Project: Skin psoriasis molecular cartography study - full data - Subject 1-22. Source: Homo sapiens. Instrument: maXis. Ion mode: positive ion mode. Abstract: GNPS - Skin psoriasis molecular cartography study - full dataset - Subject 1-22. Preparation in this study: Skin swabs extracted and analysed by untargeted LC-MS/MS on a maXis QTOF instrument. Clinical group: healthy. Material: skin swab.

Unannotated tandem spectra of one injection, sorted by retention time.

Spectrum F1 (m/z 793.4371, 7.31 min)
117.0876 : 0.02
133.0880 : 0.02
140.0670 : 0.02
148.1073 : 0.02
155.1055 : 0.02
163.1140 : 0.02
173.1171 : 0.01
235.1649 : 0.01
239.1109 : 0.01
315.0068 : 0.02
321.0630 : 0.01
325.2705 : 0.01
334.2047 : 0.01
336.1810 : 0.02
349.2357 : 0.02
349.2803 : 0.01
437.3413 : 0.01
451.3093 : 0.01
457.1163 : 0.02
461.2709 : 0.01
485.2970 : 0.01
497.3794 : 0.02
543.3109 : 0.01
571.4052 : 0.01
673.4829 : 0.13
674.4897 : 0.03
691.4937 : 0.02
692.5049 : 0.07
693.5023 : 0.05
694.5134 : 0.01
713.5262 : 0.01
762.5242 : 0.02
790.5642 : 0.02
791.4538 : 0.01
791.5067 : 0.03
793.4331 : 1.00

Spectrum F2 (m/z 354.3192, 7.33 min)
79.0209 : 0.04
101.0412 : 0.07
103.0382 : 0.08
131.0887 : 0.05
135.0849 : 0.04
147.0873 : 0.08
153.0506 : 0.04
230.1418 : 0.04
285.0343 : 0.04
293.1771 : 0.05
303.2667 : 0.04
313.2923 : 0.21
314.2990 : 0.08
331.3009 : 1.00
332.3007 : 0.11
333.3039 : 0.11
349.3282 : 0.05
354.3176 : 0.85

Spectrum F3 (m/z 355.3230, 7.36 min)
79.0025 : 0.06
85.0491 : 0.06
95.0176 : 0.13
97.0211 : 0.07
97.0472 : 0.07
99.0660 : 0.09
113.0756 : 0.05
117.0747 : 0.09
121.0701 : 0.08
123.0666 : 0.10
129.0958 : 0.08
147.0826 : 0.12
173.1280 : 0.05
196.1406 : 0.07
201.1715 : 0.08
221.2323 : 0.05
231.2155 : 0.04
263.0121 : 0.05
289.2526 : 0.07
301.2513 : 0.04
313.2904 : 0.19
331.3047 : 1.00
332.3058 : 0.17
334.2997 : 0.07
349.3068 : 0.04
353.2875 : 0.07
355.3261 : 0.37

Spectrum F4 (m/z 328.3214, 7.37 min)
97.1040 : 0.10
154.0284 : 0.09
179.0668 : 0.08
185.1885 : 0.09
207.1177 : 0.10
229.1224 : 0.06
249.2608 : 0.06
251.0075 : 0.08
263.2399 : 0.05
268.2715 : 0.07
269.7966 : 0.02
285.2668 : 0.12
291.2620 : 0.08
294.0843 : 0.05
306.8193 : 0.03
326.3198 : 0.05
328.3175 : 1.00

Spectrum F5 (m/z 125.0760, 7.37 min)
124.0385 : 0.10
124.0862 : 1.00
125.0377 : 0.10
125.0805 : 0.19

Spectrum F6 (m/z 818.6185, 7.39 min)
117.0878 : 0.13
125.1312 : 0.10
131.0740 : 0.06
137.1123 : 0.13
157.1230 : 0.07
175.1005 : 0.14
177.1347 : 0.06
178.1211 : 0.08
203.0517 : 0.08
203.1291 : 0.08
251.1857 : 0.09
300.3016 : 0.07
333.1772 : 0.06
336.1698 : 0.10
391.2813 : 0.11
397.2496 : 0.07
404.2769 : 0.07
418.3105 : 0.09
425.2595 : 0.08
453.2070 : 0.08
465.2371 : 0.11
475.4225 : 0.08
489.3492 : 0.06
496.3571 : 0.06
521.2487 : 0.10
545.3477 : 0.06
609.4018 : 0.06
639.4529 : 0.07
643.4273 : 0.09
645.4908 : 0.07
651.4389 : 0.07
653.2998 : 0.09
661.4666 : 0.07
799.5271 : 0.09
815.5522 : 0.10
818.6198 : 1.00

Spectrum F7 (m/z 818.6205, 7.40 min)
97.1040 : 0.22
101.0960 : 0.19
117.0892 : 0.13
127.1114 : 0.13
133.0829 : 0.13
173.1007 : 0.19
177.1163 : 0.29
184.0694 : 0.17
211.0924 : 0.13
225.1483 : 0.15
240.1383 : 0.13
249.1425 : 0.16
265.2197 : 0.14
282.8773 : 0.16
289.1756 : 0.15
340.2493 : 0.13
363.2492 : 0.16
385.2852 : 0.15
405.2029 : 0.15
409.3676 : 0.16
418.9726 : 0.13
423.3078 : 0.21
465.2900 : 0.14
467.3316 : 0.13
515.3707 : 0.16
518.2988 : 0.18
523.3325 : 0.14
657.4227 : 0.13
661.3985 : 0.16
773.4763 : 0.14
790.3848 : 0.16
801.5856 : 0.13
804.4947 : 0.13
816.4697 : 0.15
816.5407 : 0.13
818.6230 : 1.00

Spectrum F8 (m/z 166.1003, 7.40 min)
83.0577 : 0.20
124.0868 : 0.54
125.0712 : 0.18
166.0994 : 1.00

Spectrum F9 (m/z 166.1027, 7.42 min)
124.0841 : 1.00

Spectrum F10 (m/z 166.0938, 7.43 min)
124.0869 : 1.00
149.0684 : 0.28

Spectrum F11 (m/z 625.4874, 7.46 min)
97.1060 : 0.08
131.0717 : 0.09
133.0921 : 0.13
177.1127 : 0.22
178.1142 : 0.13
179.1160 : 0.06
189.1155 : 0.07
189.1644 : 0.06
221.1440 : 0.16
233.2340 : 0.07
235.1125 : 0.07
250.1050 : 0.06
250.9369 : 0.06
265.9427 : 0.06
268.9384 : 0.06
283.2616 : 0.21
290.9249 : 0.14
290.9543 : 0.08
299.1566 : 0.07
299.2915 : 0.10
313.1537 : 0.06
319.2171 : 0.06
331.9492 : 0.09
353.2177 : 0.08
415.2710 : 0.06
416.9496 : 0.07
440.2838 : 0.06
476.9808 : 0.07
523.2704 : 0.07
540.0110 : 0.12
622.0301 : 1.00
623.0322 : 0.77
623.3925 : 0.09
623.4383 : 0.07
623.4788 : 0.06
625.4915 : 0.58

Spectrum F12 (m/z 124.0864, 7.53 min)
107.0605 : 0.01
124.0871 : 1.00

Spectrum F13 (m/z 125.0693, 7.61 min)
124.0363 : 0.07
124.0862 : 1.00
125.0262 : 0.05
125.0855 : 0.32

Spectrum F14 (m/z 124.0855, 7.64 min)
84.0447 : 0.05
121.9646 : 0.03
124.0865 : 1.00

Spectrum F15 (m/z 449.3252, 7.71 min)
95.0501 : 0.06
120.0891 : 0.05
159.0739 : 0.05
167.0725 : 0.06
201.1612 : 0.05
205.1973 : 0.03
252.1300 : 0.02
316.2242 : 0.03
339.2969 : 0.07
391.3584 : 0.05
413.3255 : 0.03
429.3442 : 0.05
444.1967 : 0.01
447.3091 : 0.12
449.3234 : 1.00

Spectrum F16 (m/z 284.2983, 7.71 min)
101.0617 : 1.00
111.0821 : 0.42
115.0580 : 0.64
149.1349 : 0.43
172.1313 : 0.57
181.1696 : 0.16
185.0826 : 0.43
185.1313 : 0.29
205.1858 : 0.41
226.1317 : 0.26
229.1974 : 0.29
265.2507 : 0.16

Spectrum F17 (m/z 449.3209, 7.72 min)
90.9755 : 0.04
99.0889 : 0.02
101.0560 : 0.04
175.1491 : 0.03
191.1061 : 0.03
214.2483 : 0.01
216.0782 : 0.05
227.0636 : 0.03
227.0861 : 0.02
244.1488 : 0.04
254.8641 : 0.01
297.2812 : 0.03
321.2594 : 0.04
337.2830 : 0.05
377.3470 : 0.03
391.3661 : 0.03
413.3130 : 0.04
431.3423 : 0.02
433.3909 : 0.03
442.2661 : 0.02
447.2529 : 0.02
447.3447 : 0.03
449.3235 : 1.00

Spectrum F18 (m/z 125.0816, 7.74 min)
124.0344 : 0.09
124.0871 : 1.00
125.0743 : 0.20

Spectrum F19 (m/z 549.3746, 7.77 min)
126.0664 : 0.09
178.0973 : 0.13
199.1501 : 0.12
236.0976 : 0.10
275.1634 : 0.11
295.2050 : 0.07
297.1928 : 0.03
308.2193 : 0.14
319.2241 : 0.10
319.2592 : 0.11
319.3003 : 0.08
327.1980 : 0.15
349.2733 : 0.13
362.1750 : 0.06
372.3298 : 0.05
391.3246 : 0.04
472.3876 : 0.06
547.0092 : 0.11
547.3588 : 0.29
547.3985 : 0.10
549.3769 : 1.00

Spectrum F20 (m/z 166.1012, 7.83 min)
85.0418 : 0.09
108.0510 : 0.07
124.0865 : 0.10
125.0688 : 0.06
166.0987 : 1.00

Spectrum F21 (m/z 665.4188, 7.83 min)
89.0540 : 0.06
97.0671 : 0.08
137.0059 : 0.04
142.9351 : 0.05
155.0135 : 0.08
168.0880 : 0.05
169.1225 : 0.05
179.0681 : 0.05
181.0827 : 0.06
183.1128 : 0.04
189.0877 : 0.07
201.0782 : 0.05
223.0960 : 0.05
238.9392 : 0.05
267.1546 : 0.05
267.1812 : 0.06
274.1562 : 0.05
275.1964 : 0.06
279.2273 : 0.04
281.2223 : 0.05
297.1122 : 0.04
305.2499 : 0.04
311.0141 : 0.05
350.2779 : 0.05
383.3470 : 0.06
391.3135 : 0.05
409.1737 : 0.07
409.2245 : 0.04
455.3382 : 0.06
460.2990 : 0.04
476.2912 : 0.04
491.3260 : 0.12
505.3460 : 0.04
644.5932 : 0.06
663.4387 : 0.16
665.4199 : 1.00

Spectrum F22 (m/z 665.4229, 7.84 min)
117.0543 : 0.05
140.0675 : 0.05
141.1262 : 0.05
153.0103 : 0.06
171.1040 : 0.05
211.0945 : 0.03
223.1147 : 0.05
239.0869 : 0.04
245.1420 : 0.08
269.1322 : 0.03
279.0742 : 0.04
283.1138 : 0.03
313.2707 : 0.04
338.2787 : 0.05
348.2386 : 0.05
371.2005 : 0.04
385.2914 : 0.04
409.2596 : 0.04
409.3231 : 0.05
449.3184 : 0.03
465.3477 : 0.03
483.3607 : 0.03
491.3427 : 0.04
492.3413 : 0.03
505.3412 : 0.04
506.3826 : 0.03
509.3608 : 0.05
643.5853 : 0.08
644.5919 : 0.05
645.5102 : 0.04
645.5714 : 0.03
661.5040 : 0.05
662.4595 : 0.06
663.4001 : 0.06
663.4656 : 0.17
665.4198 : 1.00

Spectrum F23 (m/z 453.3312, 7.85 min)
104.0699 : 0.07
137.0565 : 0.09
152.0744 : 0.06
165.0857 : 0.08
179.1068 : 0.06
183.1190 : 0.03
195.0441 : 0.06
195.0902 : 0.08
254.2480 : 0.02
307.1522 : 0.04
319.2136 : 0.06
405.0554 : 0.06
413.2590 : 0.06
451.3083 : 0.05
451.3411 : 0.09
453.3328 : 1.00

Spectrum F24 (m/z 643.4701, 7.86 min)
85.0672 : 0.14
97.0672 : 0.11
118.9987 : 0.12
121.1027 : 0.11
137.0124 : 0.13
153.0889 : 0.09
171.1014 : 0.08
176.0895 : 0.09
193.0703 : 0.08
199.0754 : 0.11
199.0949 : 0.09
214.0627 : 0.13
219.1335 : 0.14
225.0705 : 0.08
227.1222 : 0.08
233.1661 : 0.07
234.1718 : 0.10
283.2358 : 0.10
313.2722 : 0.08
317.1610 : 0.15
387.1975 : 0.13
388.2118 : 0.17
421.3547 : 0.09
427.3476 : 0.11
443.3303 : 0.11
455.3571 : 0.12
469.3474 : 0.11
500.3432 : 0.11
547.3965 : 0.08
565.4506 : 0.08
609.4076 : 0.08
625.4872 : 0.10
626.3815 : 0.08
627.4421 : 0.09
640.5385 : 0.08
643.4747 : 1.00

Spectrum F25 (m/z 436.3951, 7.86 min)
170.1831 : 0.06
195.1229 : 0.52
236.1407 : 0.22
239.2402 : 0.09
267.1521 : 0.14
315.3302 : 0.18
325.2719 : 0.09
376.1151 : 0.09
403.3681 : 0.10
418.3449 : 0.14
419.3731 : 1.00
419.9415 : 0.06
420.0324 : 0.07
420.3790 : 0.38
421.3831 : 0.40
434.3049 : 0.06

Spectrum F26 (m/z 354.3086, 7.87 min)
75.0275 : 0.04
77.0054 : 0.05
79.0204 : 0.07
85.1037 : 0.06
95.0133 : 0.09
96.0884 : 0.07
99.0617 : 0.11
113.0306 : 0.11
117.0736 : 0.15
131.0909 : 0.17
147.0814 : 0.14
189.1577 : 0.05
210.0733 : 0.06
251.2776 : 0.04
263.2405 : 0.05
265.1107 : 0.05
295.2753 : 0.05
307.3031 : 0.06
308.2718 : 0.04
313.2953 : 0.27
314.2957 : 0.10
319.3125 : 0.05
330.9728 : 0.05
331.3008 : 1.00
332.3036 : 0.36
334.2992 : 0.07
349.3155 : 0.12

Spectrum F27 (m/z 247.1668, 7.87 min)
124.0861 : 1.00
158.0357 : 0.25
247.1662 : 0.29

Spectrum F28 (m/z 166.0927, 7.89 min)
124.0855 : 1.00
125.0887 : 0.56
148.0860 : 0.72

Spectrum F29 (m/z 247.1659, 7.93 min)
124.0854 : 1.00
127.0715 : 0.11
247.1674 : 0.33

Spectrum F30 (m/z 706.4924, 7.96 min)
89.0589 : 0.63
108.0852 : 0.30
117.0884 : 0.73
133.0854 : 0.70
157.1264 : 0.31
166.0879 : 0.37
175.1360 : 0.31
177.1098 : 0.33
188.1054 : 0.26
209.1156 : 0.26
213.1210 : 0.29
221.1427 : 0.46
227.1215 : 0.28
234.1996 : 0.25
289.1686 : 0.28
291.2201 : 0.48
314.2415 : 0.25
319.1771 : 0.32
349.2558 : 0.25
364.1996 : 0.30
378.1646 : 0.28
391.1930 : 0.29
419.1959 : 0.26
426.3251 : 0.33
452.2314 : 0.28
466.3550 : 0.28
471.3281 : 0.25
543.3935 : 0.34
545.3625 : 0.31
550.3282 : 0.31
635.4238 : 0.31
638.8748 : 0.27
689.4538 : 0.27
703.5028 : 1.00
704.4864 : 0.46
704.5132 : 0.56
